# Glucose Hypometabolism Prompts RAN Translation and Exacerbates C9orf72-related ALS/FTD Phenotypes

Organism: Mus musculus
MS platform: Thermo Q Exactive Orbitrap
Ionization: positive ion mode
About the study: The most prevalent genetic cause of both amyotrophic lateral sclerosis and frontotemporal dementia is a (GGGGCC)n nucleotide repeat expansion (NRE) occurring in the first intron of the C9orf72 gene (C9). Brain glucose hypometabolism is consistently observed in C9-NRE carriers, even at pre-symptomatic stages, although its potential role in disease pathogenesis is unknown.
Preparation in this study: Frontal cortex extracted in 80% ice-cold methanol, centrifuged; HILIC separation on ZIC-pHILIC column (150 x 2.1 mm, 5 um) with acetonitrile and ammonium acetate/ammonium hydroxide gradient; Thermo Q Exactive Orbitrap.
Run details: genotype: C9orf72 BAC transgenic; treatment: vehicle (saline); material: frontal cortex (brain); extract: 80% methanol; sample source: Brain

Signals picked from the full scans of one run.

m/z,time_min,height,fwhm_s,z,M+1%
100.112,10.82,8.2e4,27,-,-
318.201,10.82,7.5e4,6,-,-
610.176,10.82,7.3e4,4,-,-
88.112,10.82,5.5e4,8,-,-
588.190,10.84,1.3e5,7,-,-
259.112,10.84,1.1e5,11,-,-
399.128,10.84,9.5e4,8,-,-
504.023,10.84,8.9e4,11,-,-
451.046,10.84,8.8e4,8,-,-
711.066,10.84,7.9e4,6,-,-
452.042,10.86,2.8e5,10,-,-
98.983,10.86,1.8e5,5,-,-
717.111,10.86,1.7e5,13,-,-
325.105,10.86,1.2e5,8,-,-
309.052,10.86,1.2e5,6,-,-
541.145,10.86,9.4e4,7,-,-
94.052,10.86,8.2e4,6,-,-
210.111,10.86,6.5e4,27,-,-
86.096,10.88,2.2e5,22,-,-
878.195,10.88,1.8e5,11,-,-
87.016,10.88,1.8e5,12,-,-
77.235,10.88,7.5e4,6,-,-
160.060,10.88,3.3e4,8,-,-
427.104,10.90,3.0e5,8,-,-
218.113,10.90,2.1e5,16,-,-
140.010,10.90,1.5e5,13,-,-
371.054,10.90,1.5e5,5,-,-
374.065,10.90,1.0e5,10,-,-
155.117,10.90,3.9e4,11,-,-
900.175,10.90,2.8e4,10,-,-
98.983,10.92,1.7e5,7,-,-
553.117,10.92,1.6e5,13,-,-
169.079,10.92,8.1e4,49,-,-
386.024,10.92,7.6e4,13,-,-
315.141,10.92,4.5e4,14,-,-
755.097,10.92,4.1e4,12,-,-
428.042,10.94,7.4e4,16,-,-
879.198,10.94,3.5e4,8,-,-
156.041,10.96,2.3e5,10,-,-
339.107,10.96,1.2e5,8,-,-
